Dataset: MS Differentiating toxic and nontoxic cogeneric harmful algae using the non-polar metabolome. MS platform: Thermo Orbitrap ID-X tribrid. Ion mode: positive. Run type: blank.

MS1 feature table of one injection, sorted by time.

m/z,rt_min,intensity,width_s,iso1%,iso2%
1100.339,4.57,3.2e5,4,98,70
595.596,4.57,9.4e4,7,42,-
406.329,4.57,5.3e4,46,-,-
469.509,4.58,3.1e5,5,34,-
468.489,4.58,8.8e4,5,28,-
847.895,4.59,5.1e4,3,59,-
446.433,4.60,1.2e5,5,-,-
754.619,4.60,7.3e4,5,44,-
497.540,4.60,5.1e4,6,-,-
675.724,4.61,9.7e4,8,65,-
707.543,4.61,5.1e4,4,54,-
702.588,4.62,1.0e5,4,32,-
726.530,4.62,6.7e4,5,-,-
780.635,4.63,2.3e5,5,53,13
880.708,4.63,8.7e4,8,-,-
302.144,4.63,5.2e4,29,-,-
796.609,4.64,8.5e4,5,46,-
754.562,4.64,6.5e4,4,55,-
822.755,4.64,6.2e4,21,-,-
736.543,4.65,5.7e4,3,61,-
479.392,4.66,4.2e5,41,-,-
605.316,4.66,1.5e5,4,42,-
881.712,4.66,5.5e4,8,-,-
696.499,4.67,2.2e5,5,42,-
458.420,4.67,1.7e5,41,-,-
593.381,4.67,1.5e5,5,41,-
694.501,4.67,1.4e5,5,48,-
537.572,4.67,3.9e5,4,41,6
551.587,4.67,2.3e5,4,47,11
680.486,4.67,2.1e5,3,36,-
495.525,4.67,1.4e5,4,42,-
682.483,4.68,2.9e5,5,40,26
595.378,4.68,1.9e5,4,27,29
429.240,4.68,7.4e4,41,-,-
640.436,4.68,5.7e4,6,61,-
698.496,4.69,5.6e4,6,44,-
542.588,4.71,2.4e5,2,22,-
556.604,4.71,1.9e5,3,-,-
499.538,4.71,1.1e5,2,-,-
734.570,4.74,6.7e4,6,49,-
